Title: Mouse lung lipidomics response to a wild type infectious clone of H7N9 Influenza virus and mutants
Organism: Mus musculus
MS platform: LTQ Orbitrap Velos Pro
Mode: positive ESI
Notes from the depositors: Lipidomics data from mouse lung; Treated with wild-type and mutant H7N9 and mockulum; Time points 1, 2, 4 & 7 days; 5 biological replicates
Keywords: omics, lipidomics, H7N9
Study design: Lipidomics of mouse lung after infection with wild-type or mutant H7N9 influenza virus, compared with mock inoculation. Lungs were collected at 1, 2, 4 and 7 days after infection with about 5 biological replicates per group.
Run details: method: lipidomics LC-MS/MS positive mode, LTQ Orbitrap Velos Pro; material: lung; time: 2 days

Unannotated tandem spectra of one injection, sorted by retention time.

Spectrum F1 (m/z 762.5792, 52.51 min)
m/z & norm. int. \\
184.0089 & 421 \\
184.9925 & 153 \\
185.9810 & 155 \\
186.9873 & 35 \\
621.5284 & 999 \\
639.5262 & 63 \\
719.4927 & 998 \\

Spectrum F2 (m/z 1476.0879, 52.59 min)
m/z & norm. int. \\
694.5574 & 79 \\
717.6208 & 329 \\
718.6339 & 901 \\
720.5625 & 49 \\
731.6642 & 49 \\
732.6768 & 140 \\
742.6033 & 53 \\
755.6736 & 57 \\
756.5868 & 68 \\
758.6360 & 999 \\
759.7057 & 418 \\
760.6000 & 117 \\
772.7377 & 102 \\
782.7375 & 97 \\
788.2610 & 80 \\
826.6754 & 48 \\
901.7040 & 71 \\
941.7938 & 459 \\
942.7554 & 404 \\
1123.8970 & 72 \\
1417.1869 & 109 \\
1458.1011 & 67 \\

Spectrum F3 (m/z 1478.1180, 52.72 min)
m/z & norm. int. \\
720.5685 & 862 \\
734.6217 & 128 \\
758.5894 & 999 \\
772.6338 & 152 \\
903.7250 & 56 \\
941.7495 & 69 \\
1419.2544 & 45 \\

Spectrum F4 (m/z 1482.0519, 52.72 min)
m/z & norm. int. \\
125.0000 & 52 \\
184.0734 & 999 \\
185.0770 & 194 \\
186.0782 & 76 \\
207.1698 & 32 \\
575.4838 & 31 \\
581.4508 & 37 \\
648.3205 & 38 \\
1081.6240 & 33 \\
1158.2579 & 98 \\
1298.1941 & 100 \\
1405.5504 & 36 \\

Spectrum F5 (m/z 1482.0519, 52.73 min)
m/z & norm. int. \\
575.5883 & 325 \\
625.6510 & 135 \\
716.5231 & 206 \\
720.5807 & 457 \\
721.6857 & 740 \\
722.6101 & 918 \\
723.6373 & 942 \\
724.6729 & 286 \\
732.7172 & 131 \\
736.8113 & 167 \\
737.7233 & 95 \\
758.6387 & 172 \\
759.6240 & 703 \\
760.7507 & 999 \\
761.7014 & 708 \\
762.7068 & 420 \\
766.6061 & 311 \\
774.8694 & 239 \\
848.0259 & 145 \\
906.7402 & 135 \\
907.7971 & 167 \\
943.7770 & 94 \\

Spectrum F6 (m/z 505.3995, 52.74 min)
m/z & norm. int. \\
154.9909 & 78 \\
184.0695 & 284 \\
281.1671 & 199 \\
282.1967 & 157 \\
283.0418 & 441 \\
301.0517 & 113 \\
373.2194 & 65 \\
417.1760 & 123 \\
442.3900 & 75 \\
445.4136 & 79 \\
446.4144 & 119 \\
447.4324 & 77 \\
448.4872 & 136 \\
449.3373 & 88 \\
460.3866 & 411 \\
463.2475 & 101 \\
469.5681 & 175 \\
487.4188 & 999 \\
488.4213 & 134 \\
489.2288 & 149 \\
490.3277 & 106 \\
496.9600 & 114 \\

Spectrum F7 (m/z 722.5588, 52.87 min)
m/z & norm. int. \\
146.9820 & 54 \\
184.0734 & 999 \\
185.0772 & 239 \\
186.0778 & 111 \\

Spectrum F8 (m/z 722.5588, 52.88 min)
m/z & norm. int. \\
184.0418 & 999 \\
184.9921 & 320 \\
186.0107 & 130 \\
362.2299 & 188 \\
364.2363 & 66 \\
598.5375 & 317 \\
704.5259 & 55 \\

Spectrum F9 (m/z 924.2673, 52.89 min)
m/z & norm. int. \\
266.9523 & 90 \\
281.2079 & 63 \\
300.0235 & 126 \\
341.0378 & 61 \\
354.9796 & 336 \\
371.1200 & 170 \\
429.0346 & 737 \\
445.2023 & 136 \\
478.4696 & 79 \\
503.0876 & 68 \\
504.2918 & 102 \\
526.3759 & 114 \\
565.6331 & 48 \\
577.2069 & 77 \\
642.0763 & 79 \\
780.7513 & 57 \\
864.5413 & 258 \\
865.5745 & 139 \\
888.7311 & 381 \\
889.3431 & 999 \\
905.8739 & 87 \\
906.6532 & 232 \\

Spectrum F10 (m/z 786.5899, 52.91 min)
m/z & norm. int. \\
184.0098 & 999 \\
185.0173 & 227 \\
186.0316 & 85 \\
645.5145 & 87 \\
727.5480 & 38 \\
743.5248 & 113 \\
786.5822 & 32 \\

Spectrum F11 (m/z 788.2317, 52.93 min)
m/z & norm. int. \\
120.9664 & 157 \\
164.0085 & 430 \\
184.0735 & 725 \\
185.0772 & 85 \\
186.0780 & 70 \\
339.2904 & 50 \\
603.5347 & 128 \\
625.5195 & 188 \\
647.5012 & 999 \\
665.5125 & 31 \\
745.4785 & 278 \\

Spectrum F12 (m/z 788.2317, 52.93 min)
m/z & norm. int. \\
184.0328 & 149 \\
185.0870 & 40 \\
355.0536 & 52 \\
371.0855 & 76 \\
445.2023 & 40 \\
603.6101 & 168 \\
647.5758 & 971 \\
665.5992 & 63 \\
744.7151 & 37 \\
745.5471 & 999 \\

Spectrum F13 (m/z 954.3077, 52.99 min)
m/z & norm. int. \\
266.9733 & 161 \\
281.0682 & 218 \\
282.0063 & 92 \\
340.9387 & 250 \\
341.9789 & 156 \\
342.9653 & 187 \\
355.0277 & 743 \\
356.0524 & 426 \\
357.0365 & 517 \\
371.0558 & 346 \\
372.0385 & 178 \\
373.0299 & 192 \\
429.0735 & 992 \\
430.0700 & 705 \\
431.0699 & 974 \\
445.0888 & 283 \\
446.1024 & 173 \\
447.1677 & 238 \\
503.1387 & 96 \\
505.1486 & 108 \\
890.3076 & 198 \\
891.2133 & 999 \\

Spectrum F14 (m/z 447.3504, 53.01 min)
m/z & norm. int. \\
99.1355 & 166 \\
141.0844 & 738 \\
148.9608 & 76 \\
288.0113 & 34 \\
289.1094 & 999 \\
307.1550 & 359 \\
431.1061 & 62 \\

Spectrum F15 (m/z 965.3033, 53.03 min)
m/z & norm. int. \\
371.1802 & 156 \\
396.9743 & 140 \\
453.3044 & 213 \\
505.2498 & 193 \\
521.0348 & 143 \\
587.4741 & 129 \\
669.0879 & 238 \\
685.5825 & 160 \\
705.0350 & 119 \\
707.4996 & 142 \\
708.5100 & 140 \\
743.3276 & 511 \\
781.5469 & 366 \\
782.6550 & 601 \\
816.2947 & 124 \\
829.6600 & 155 \\
841.6274 & 218 \\
848.7699 & 168 \\
905.5044 & 220 \\
920.5526 & 360 \\
947.0780 & 196 \\
947.8917 & 999 \\

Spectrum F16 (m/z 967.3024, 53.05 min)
m/z & norm. int. \\
280.0444 & 196 \\
296.2017 & 207 \\
371.1195 & 297 \\
473.0427 & 378 \\
519.3453 & 194 \\
522.1017 & 338 \\
533.3168 & 301 \\
663.1619 & 318 \\
683.0898 & 346 \\
727.3909 & 354 \\
780.6982 & 234 \\
781.7247 & 298 \\
783.7765 & 235 \\
803.5439 & 204 \\
856.9634 & 466 \\
880.6927 & 358 \\
906.7062 & 271 \\
907.8274 & 296 \\
923.3125 & 291 \\
949.0535 & 999 \\
949.8929 & 356 \\
951.2812 & 210 \\

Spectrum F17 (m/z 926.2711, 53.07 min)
m/z & norm. int. \\
282.0888 & 30 \\
355.1047 & 194 \\
356.1211 & 181 \\
371.1113 & 167 \\
429.1143 & 91 \\
430.2157 & 183 \\
431.0507 & 243 \\
505.2517 & 37 \\
519.3990 & 37 \\
521.1434 & 103 \\
653.0915 & 51 \\
691.6742 & 39 \\
889.1869 & 48 \\
890.6361 & 193 \\
891.3062 & 999 \\

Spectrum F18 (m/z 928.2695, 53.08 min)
m/z & norm. int. \\
266.0217 & 47 \\
267.1338 & 37 \\
283.1187 & 46 \\
300.0974 & 42 \\
342.2521 & 57 \\
343.1296 & 145 \\
356.2094 & 129 \\
357.1750 & 119 \\
358.2406 & 103 \\
429.3066 & 86 \\
430.1411 & 67 \\
431.1249 & 101 \\
432.2893 & 198 \\
433.1241 & 102 \\
446.3299 & 79 \\
447.1110 & 62 \\
506.3903 & 54 \\
507.2639 & 44 \\
760.4351 & 62 \\
877.1884 & 57 \\
892.1395 & 88 \\
893.2163 & 999 \\

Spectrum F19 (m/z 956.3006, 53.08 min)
m/z & norm. int. \\
266.9304 & 317 \\
281.0330 & 163 \\
355.1118 & 387 \\
356.1313 & 472 \\
357.1160 & 730 \\
371.1498 & 177 \\
372.1004 & 296 \\
373.3427 & 348 \\
374.3787 & 195 \\
375.1914 & 273 \\
429.0460 & 497 \\
431.0817 & 730 \\
432.1169 & 377 \\
433.1637 & 237 \\
445.1526 & 204 \\
448.0842 & 346 \\
505.1933 & 258 \\
507.1307 & 135 \\
521.1906 & 188 \\
718.4683 & 147 \\
893.2826 & 999 \\
938.7855 & 187 \\

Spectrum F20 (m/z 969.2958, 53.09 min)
m/z & norm. int. \\
633.6436 & 199 \\
735.0383 & 391 \\
751.5397 & 504 \\
779.7202 & 644 \\
937.6632 & 166 \\
953.1641 & 999 \\

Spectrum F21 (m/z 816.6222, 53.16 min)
m/z & norm. int. \\
184.0100 & 101 \\
630.6560 & 48 \\
631.6314 & 478 \\
675.5533 & 999 \\
676.4624 & 36 \\
757.5564 & 39 \\
758.6342 & 353 \\
798.7451 & 100 \\

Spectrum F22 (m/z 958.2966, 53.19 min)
m/z & norm. int. \\
299.1613 & 167 \\
300.1426 & 234 \\
341.1476 & 430 \\
343.0303 & 223 \\
344.3027 & 204 \\
355.2585 & 239 \\
358.9986 & 439 \\
360.0848 & 169 \\
361.4081 & 167 \\
372.0385 & 193 \\
373.2397 & 310 \\
429.0850 & 246 \\
430.1983 & 228 \\
431.1498 & 871 \\
432.2104 & 308 \\
433.1795 & 663 \\
435.2008 & 223 \\
506.2724 & 285 \\
507.0989 & 321 \\
694.4841 & 173 \\
894.6523 & 555 \\
895.2826 & 999 \\

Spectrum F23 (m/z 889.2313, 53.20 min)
m/z & norm. int. \\
283.0446 & 179 \\
429.1929 & 107 \\
464.2196 & 88 \\
592.5973 & 90 \\
629.7560 & 91 \\
633.3273 & 96 \\
703.6454 & 172 \\
704.6733 & 257 \\
713.6595 & 91 \\
758.8490 & 121 \\
788.9761 & 115 \\
790.5503 & 74 \\
801.8645 & 76 \\
804.6379 & 115 \\
806.6018 & 505 \\
807.7223 & 999 \\
813.5616 & 115 \\
828.9868 & 88 \\
829.6975 & 366 \\
830.5779 & 403 \\
870.7551 & 255 \\
871.6705 & 527 \\

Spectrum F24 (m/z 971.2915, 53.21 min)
m/z & norm. int. \\
228.0026 & 248 \\
389.0650 & 212 \\
415.1456 & 188 \\
442.3578 & 630 \\
447.1181 & 452 \\
489.1445 & 323 \\
527.1923 & 234 \\
535.5424 & 223 \\
544.4507 & 324 \\
561.4786 & 725 \\
617.4969 & 326 \\
622.6254 & 209 \\
673.6021 & 187 \\
675.1683 & 374 \\
733.2642 & 278 \\
755.8646 & 321 \\
831.6438 & 236 \\
845.2094 & 227 \\
889.8147 & 323 \\
940.0162 & 305 \\
953.1240 & 653 \\
955.2676 & 999 \\

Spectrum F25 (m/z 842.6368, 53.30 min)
m/z & norm. int. \\
184.0246 & 103 \\
305.9175 & 47 \\
655.5281 & 85 \\
656.5693 & 130 \\
657.5836 & 999 \\
658.2657 & 38 \\
659.4221 & 57 \\
701.5746 & 378 \\
782.5037 & 49 \\
783.4813 & 319 \\
784.5317 & 62 \\
824.5895 & 138 \\

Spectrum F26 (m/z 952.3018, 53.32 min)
m/z & norm. int. \\
221.1300 & 34 \\
266.9307 & 49 \\
281.0930 & 92 \\
297.0527 & 43 \\
341.1169 & 178 \\
355.1205 & 450 \\
371.0805 & 403 \\
415.1917 & 33 \\
429.1085 & 999 \\
445.1651 & 240 \\
503.1734 & 133 \\
519.2494 & 126 \\
593.2416 & 58 \\
650.5792 & 38 \\
888.2972 & 30 \\
889.2738 & 313 \\

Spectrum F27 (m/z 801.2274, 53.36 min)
m/z & norm. int. \\
184.0396 & 999 \\
185.1690 & 78 \\
382.1803 & 284 \\
387.3488 & 60 \\
414.3573 & 236 \\
415.2921 & 126 \\
518.2454 & 67 \\
561.2184 & 74 \\
617.5608 & 58 \\
618.5620 & 35 \\
659.6490 & 423 \\
660.6576 & 269 \\
677.5375 & 65 \\
678.5570 & 151 \\
741.4760 & 334 \\
742.6656 & 226 \\
743.5823 & 191 \\
757.5670 & 355 \\
758.6255 & 249 \\
782.6389 & 763 \\
783.6650 & 562 \\
784.5992 & 34 \\

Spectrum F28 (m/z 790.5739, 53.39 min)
m/z & norm. int. \\
184.0233 & 999 \\
550.3451 & 135 \\
605.5818 & 255 \\
649.5459 & 336 \\

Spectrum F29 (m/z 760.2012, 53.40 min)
m/z & norm. int. \\
183.9956 & 999 \\
184.9994 & 180 \\
355.0796 & 100 \\
371.0693 & 122 \\

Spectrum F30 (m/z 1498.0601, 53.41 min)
m/z & norm. int. \\
544.3920 & 184 \\
690.6699 & 295 \\
704.7372 & 263 \\
706.7356 & 298 \\
707.5502 & 434 \\
708.6342 & 134 \\
732.7021 & 249 \\
756.4915 & 85 \\
758.6757 & 172 \\
778.7632 & 134 \\
782.8342 & 106 \\
790.6835 & 348 \\
791.7052 & 999 \\
792.5435 & 245 \\
808.6459 & 248 \\
810.7393 & 166 \\
871.3984 & 128 \\
974.7322 & 192 \\
1212.0375 & 171 \\
1342.2583 & 309 \\
1400.0342 & 288 \\
1439.2622 & 174 \\

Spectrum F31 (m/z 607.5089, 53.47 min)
m/z & norm. int. \\
221.1702 & 31 \\
225.1831 & 35 \\
265.2646 & 34 \\
277.3094 & 37 \\
279.2676 & 999 \\
280.1088 & 37 \\
281.3005 & 39 \\
291.2139 & 33 \\
309.3081 & 35 \\
495.3598 & 86 \\
551.3592 & 856 \\
571.6572 & 33 \\
589.6602 & 190 \\
590.6421 & 86 \\

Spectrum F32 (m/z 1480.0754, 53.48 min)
m/z & norm. int. \\
720.7427 & 393 \\
721.6318 & 999 \\
722.6429 & 331 \\
732.5110 & 108 \\
733.6339 & 72 \\
734.6836 & 145 \\
735.7277 & 104 \\
736.6400 & 68 \\
746.7062 & 78 \\
747.6631 & 69 \\
748.6575 & 59 \\
758.5968 & 336 \\
759.6171 & 590 \\
760.6184 & 483 \\
772.6495 & 63 \\
773.6928 & 66 \\
774.6667 & 115 \\
790.6819 & 111 \\
942.7330 & 42 \\
1172.9344 & 65 \\
1420.8492 & 124 \\
1421.6115 & 62 \\

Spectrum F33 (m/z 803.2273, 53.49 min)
m/z & norm. int. \\
184.0296 & 999 \\
185.0641 & 172 \\
382.2753 & 240 \\
383.2108 & 358 \\
564.1354 & 249 \\
618.6060 & 186 \\
620.6056 & 226 \\
637.2917 & 131 \\
638.3126 & 134 \\
661.6587 & 440 \\
662.8129 & 398 \\
678.7317 & 165 \\
679.5803 & 281 \\
680.6155 & 349 \\
743.5647 & 670 \\
744.6034 & 755 \\
745.6744 & 257 \\
746.5649 & 126 \\
759.5779 & 258 \\
767.7848 & 158 \\
784.6293 & 708 \\
785.6948 & 543 \\

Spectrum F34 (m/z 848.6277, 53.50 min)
m/z & norm. int. \\
183.9963 & 373 \\
300.0317 & 156 \\
476.4091 & 179 \\
478.4069 & 221 \\
532.3657 & 147 \\
566.2660 & 232 \\
577.5242 & 100 \\
663.6301 & 526 \\
665.5994 & 120 \\
692.6123 & 106 \\
707.5488 & 306 \\
725.4528 & 99 \\
767.7357 & 181 \\
785.7874 & 237 \\
788.5997 & 212 \\
789.5421 & 617 \\
790.7563 & 196 \\
803.6541 & 118 \\
805.6255 & 122 \\
813.6470 & 115 \\
830.6029 & 999 \\
831.6544 & 265 \\

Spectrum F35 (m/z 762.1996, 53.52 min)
m/z & norm. int. \\
183.9928 & 695 \\
184.9881 & 234 \\
185.9909 & 179 \\
266.9367 & 169 \\
267.9174 & 64 \\
269.0726 & 79 \\
355.0281 & 848 \\
356.0455 & 499 \\
357.0194 & 845 \\
371.0531 & 984 \\
372.0544 & 533 \\
373.0533 & 999 \\
376.3459 & 43 \\
429.0040 & 159 \\
430.1138 & 91 \\
431.1115 & 222 \\
445.1398 & 77 \\
446.1695 & 58 \\
447.1183 & 120 \\
577.6006 & 167 \\
621.5519 & 173 \\
719.4502 & 178 \\

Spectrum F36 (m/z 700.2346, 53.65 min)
m/z & norm. int. \\
118.0497 & 76 \\
161.9884 & 50 \\
184.0734 & 999 \\
192.0541 & 54 \\
280.1506 & 61 \\
281.0523 & 117 \\
299.0633 & 117 \\
355.0702 & 265 \\
359.0252 & 80 \\
379.3452 & 93 \\
439.8062 & 55 \\
472.1977 & 63 \\
528.0223 & 65 \\
590.8597 & 73 \\

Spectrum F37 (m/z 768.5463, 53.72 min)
m/z & norm. int. \\
95.0857 & 40 \\
117.0549 & 38 \\
146.9820 & 471 \\
184.0735 & 999 \\
185.0773 & 55 \\
339.2901 & 70 \\
340.2935 & 97 \\
341.2972 & 52 \\
563.5043 & 220 \\
585.4855 & 513 \\
625.5200 & 44 \\
626.5228 & 82 \\
627.5279 & 879 \\
709.4788 & 282 \\
768.5524 & 126 \\

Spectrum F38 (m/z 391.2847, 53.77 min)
m/z & norm. int. \\
113.0882 & 390 \\
148.9543 & 999 \\
166.9682 & 219 \\
260.1558 & 36 \\
261.1326 & 218 \\
279.1059 & 993 \\
292.2279 & 121 \\
293.2635 & 258 \\
373.3015 & 102 \\

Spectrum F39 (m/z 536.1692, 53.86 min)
m/z & norm. int. \\
147.0664 & 46 \\
149.0455 & 676 \\
150.0444 & 49 \\
167.0561 & 163 \\
221.0854 & 154 \\
223.0645 & 125 \\
225.0439 & 52 \\
239.0961 & 69 \\
281.0525 & 812 \\
282.0529 & 207 \\
299.0632 & 999 \\
300.0638 & 263 \\
326.9672 & 74 \\
341.0195 & 118 \\
342.0201 & 40 \\
344.9780 & 264 \\
345.9782 & 82 \\
359.0303 & 178 \\
360.0307 & 56 \\
415.0384 & 492 \\
416.0391 & 211 \\

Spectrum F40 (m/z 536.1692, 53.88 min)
m/z & norm. int. \\
281.2336 & 783 \\
282.1767 & 63 \\
299.1337 & 39 \\
415.2142 & 41 \\
502.6554 & 57 \\
503.3253 & 951 \\
504.2124 & 108 \\
519.1269 & 999 \\
519.9323 & 171 \\

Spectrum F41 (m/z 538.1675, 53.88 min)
m/z & norm. int. \\
149.0456 & 942 \\
150.0445 & 138 \\
151.0422 & 271 \\
167.0562 & 223 \\
221.0855 & 165 \\
223.0668 & 142 \\
281.0526 & 683 \\
282.0530 & 382 \\
283.0498 & 760 \\
299.0632 & 823 \\
300.0639 & 496 \\
301.0604 & 999 \\
328.9649 & 100 \\
343.0173 & 149 \\
344.9778 & 141 \\
345.9784 & 134 \\
346.9758 & 349 \\
361.0277 & 235 \\
415.0383 & 132 \\
416.0389 & 201 \\
417.0368 & 905 \\
418.0372 & 126 \\

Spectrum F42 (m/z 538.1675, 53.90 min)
m/z & norm. int. \\
281.1971 & 174 \\
282.1564 & 96 \\
283.1361 & 239 \\
505.1717 & 683 \\
505.8879 & 32 \\
521.1124 & 999 \\
521.9061 & 44 \\

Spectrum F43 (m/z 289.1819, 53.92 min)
m/z & norm. int. \\
106.0942 & 415 \\
107.1308 & 145 \\
109.1055 & 63 \\
149.0810 & 114 \\
163.1025 & 117 \\
177.1919 & 138 \\
187.1154 & 92 \\
201.1405 & 69 \\
213.0748 & 67 \\
226.1198 & 136 \\
227.0946 & 67 \\
228.2309 & 162 \\
229.1279 & 330 \\
230.1492 & 146 \\
239.2298 & 65 \\
243.1730 & 254 \\
244.2050 & 192 \\
245.1710 & 94 \\
247.2913 & 152 \\
254.2209 & 65 \\
271.1669 & 999 \\
272.2220 & 80 \\

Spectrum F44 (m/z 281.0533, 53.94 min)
m/z & norm. int. \\
104.9837 & 46 \\
123.0706 & 58 \\
135.0996 & 48 \\
137.1677 & 34 \\
149.1197 & 34 \\
151.1659 & 36 \\
169.0670 & 59 \\
181.1500 & 32 \\
189.1948 & 38 \\
193.1363 & 67 \\
207.0880 & 40 \\
221.1360 & 296 \\
235.1822 & 102 \\
245.2335 & 101 \\
253.2881 & 36 \\
263.1506 & 999 \\
264.1107 & 106 \\
265.1480 & 82 \\

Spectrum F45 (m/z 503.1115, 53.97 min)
m/z & norm. int. \\
147.0660 & 67 \\
149.0452 & 999 \\
167.0558 & 233 \\
221.0849 & 220 \\
239.0954 & 112 \\
281.0519 & 611 \\
299.0625 & 811 \\
326.9666 & 128 \\
341.0188 & 141 \\
344.9772 & 490 \\
359.0297 & 218 \\
415.0378 & 422 \\

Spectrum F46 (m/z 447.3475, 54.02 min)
m/z & norm. int. \\
85.1059 & 162 \\
99.0651 & 136 \\
141.0415 & 587 \\
148.9383 & 48 \\
289.0346 & 999 \\
307.1208 & 285 \\

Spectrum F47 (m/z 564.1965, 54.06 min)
m/z & norm. int. \\
184.1290 & 142 \\
219.2058 & 85 \\
252.1811 & 81 \\
269.1916 & 79 \\
280.2806 & 80 \\
313.2814 & 75 \\
319.2652 & 120 \\
342.1550 & 79 \\
346.2593 & 333 \\
365.0365 & 89 \\
423.2700 & 380 \\
438.3866 & 72 \\
466.3004 & 74 \\
476.1536 & 737 \\
503.3239 & 260 \\
505.4763 & 157 \\
506.6585 & 116 \\
519.3610 & 999 \\
530.3946 & 142 \\
546.4109 & 836 \\
547.5048 & 378 \\
548.2900 & 76 \\

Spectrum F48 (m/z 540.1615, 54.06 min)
m/z & norm. int. \\
149.0451 & 623 \\
150.0440 & 171 \\
151.0419 & 438 \\
167.0558 & 116 \\
281.0516 & 215 \\
282.0519 & 202 \\
283.0488 & 728 \\
284.0496 & 245 \\
285.0462 & 268 \\
299.0621 & 280 \\
300.0626 & 252 \\
301.0595 & 999 \\
302.0599 & 353 \\
303.0568 & 434 \\
346.9746 & 200 \\
347.9748 & 120 \\
348.9724 & 196 \\
361.0267 & 151 \\
363.0245 & 135 \\
417.0353 & 197 \\
418.0352 & 181 \\
419.0333 & 668 \\

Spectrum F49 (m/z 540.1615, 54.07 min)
m/z & norm. int. \\
282.0129 & 33 \\
283.0215 & 101 \\
284.0375 & 46 \\
284.9895 & 46 \\
507.1078 & 371 \\
522.2098 & 57 \\
523.1405 & 999 \\

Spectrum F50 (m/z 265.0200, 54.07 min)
m/z & norm. int. \\
97.1004 & 61 \\
107.9753 & 32 \\
123.0884 & 61 \\
125.0238 & 82 \\
135.0829 & 66 \\
153.1857 & 68 \\
169.0060 & 64 \\
180.1897 & 79 \\
189.1978 & 65 \\
191.1445 & 138 \\
193.2363 & 59 \\
195.2101 & 39 \\
205.1873 & 101 \\
207.0767 & 69 \\
208.2654 & 95 \\
209.1119 & 38 \\
219.1314 & 99 \\
223.0781 & 109 \\
229.1299 & 58 \\
246.1241 & 39 \\
247.2188 & 999 \\
248.1675 & 179 \\

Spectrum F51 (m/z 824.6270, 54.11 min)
m/z & norm. int. \\
183.9754 & 415 \\
185.0455 & 82 \\
627.6302 & 53 \\
639.6038 & 98 \\
641.5006 & 61 \\
683.6289 & 94 \\
764.5402 & 50 \\
765.5137 & 251 \\
766.6208 & 999 \\
767.6860 & 40 \\
806.5720 & 228 \\

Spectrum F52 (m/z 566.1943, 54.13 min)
m/z & norm. int. \\
177.0167 & 111 \\
184.0251 & 360 \\
218.1058 & 137 \\
226.1011 & 142 \\
311.2351 & 199 \\
355.1785 & 120 \\
374.4230 & 201 \\
425.3826 & 158 \\
445.4939 & 164 \\
449.4448 & 166 \\
450.4780 & 110 \\
463.4213 & 107 \\
477.0929 & 171 \\
477.8640 & 113 \\
503.2767 & 463 \\
505.3035 & 999 \\
520.8917 & 181 \\
521.7130 & 458 \\
530.5844 & 205 \\
547.6954 & 393 \\
548.5051 & 883 \\
549.4612 & 536 \\

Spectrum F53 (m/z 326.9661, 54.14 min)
m/z & norm. int. \\
98.9844 & 51 \\
174.9919 & 8 \\
184.0730 & 7 \\
296.9186 & 8 \\
311.9417 & 16 \\
312.9396 & 5 \\
326.9657 & 999 \\

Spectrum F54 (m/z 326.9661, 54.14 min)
m/z & norm. int. \\
175.0299 & 132 \\
250.9703 & 999 \\
267.1893 & 68 \\
291.3319 & 35 \\
308.2822 & 85 \\
309.2409 & 115 \\

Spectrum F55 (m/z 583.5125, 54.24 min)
m/z & norm. int. \\
135.0657 & 33 \\
171.0818 & 41 \\
185.1462 & 39 \\
201.1402 & 44 \\
203.1197 & 94 \\
259.2457 & 30 \\
261.2509 & 57 \\
267.1996 & 55 \\
269.1572 & 185 \\
271.2363 & 55 \\
277.1954 & 80 \\
279.2421 & 999 \\
281.2091 & 31 \\
285.2018 & 149 \\
287.1292 & 56 \\
297.2472 & 60 \\
425.4700 & 53 \\
491.4944 & 155 \\
509.5073 & 82 \\
547.6291 & 44 \\
565.4935 & 326 \\

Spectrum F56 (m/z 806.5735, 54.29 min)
m/z & norm. int. \\
183.9991 & 227 \\
623.5546 & 166 \\
746.7858 & 62 \\
747.5452 & 999 \\
748.6057 & 33 \\

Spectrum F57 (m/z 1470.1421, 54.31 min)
m/z & norm. int. \\
734.6329 & 601 \\
735.6031 & 999 \\
736.5984 & 585 \\
748.6937 & 90 \\
749.6118 & 159 \\
750.6182 & 88 \\
917.6593 & 32 \\
918.7532 & 63 \\
919.7858 & 52 \\
1411.1971 & 63 \\

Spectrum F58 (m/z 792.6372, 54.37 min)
m/z & norm. int. \\
183.9896 & 940 \\
526.3712 & 37 \\
552.4635 & 34 \\
651.5818 & 999 \\
733.5312 & 38 \\
734.5836 & 310 \\

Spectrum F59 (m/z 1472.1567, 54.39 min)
m/z & norm. int. \\
125.0000 & 48 \\
184.0734 & 999 \\
185.0771 & 225 \\
186.0778 & 117 \\

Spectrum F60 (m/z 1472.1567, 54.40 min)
m/z & norm. int. \\
734.6887 & 220 \\
735.6863 & 728 \\
736.6526 & 999 \\
737.6349 & 687 \\
738.6299 & 249 \\
748.6766 & 40 \\
749.6509 & 111 \\
750.6362 & 157 \\
751.6909 & 119 \\
752.7905 & 33 \\
919.7197 & 48 \\
920.7495 & 61 \\
921.7291 & 33 \\
1413.1959 & 74 \\

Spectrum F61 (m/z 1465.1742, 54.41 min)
m/z & norm. int. \\
731.5924 & 562 \\
734.5538 & 726 \\
745.6799 & 38 \\
748.5964 & 83 \\
917.6372 & 999 \\
918.3264 & 33 \\

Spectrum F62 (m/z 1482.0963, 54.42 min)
m/z & norm. int. \\
734.5758 & 571 \\
735.6279 & 419 \\
736.6636 & 224 \\
746.5815 & 263 \\
747.5870 & 397 \\
748.6066 & 999 \\
749.7123 & 109 \\
750.6221 & 39 \\
760.6760 & 55 \\
761.6035 & 67 \\
762.6785 & 96 \\
931.7522 & 60 \\
1114.3934 & 40 \\
1423.1219 & 94 \\

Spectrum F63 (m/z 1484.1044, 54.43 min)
m/z & norm. int. \\
718.6553 & 93 \\
734.5420 & 644 \\
735.6616 & 183 \\
736.6974 & 115 \\
737.7754 & 55 \\
747.7996 & 86 \\
748.6287 & 358 \\
749.5801 & 403 \\
750.5900 & 999 \\
764.6636 & 127 \\
766.6843 & 34 \\
768.6938 & 81 \\
917.9579 & 32 \\
933.6713 & 45 \\
1425.0742 & 122 \\
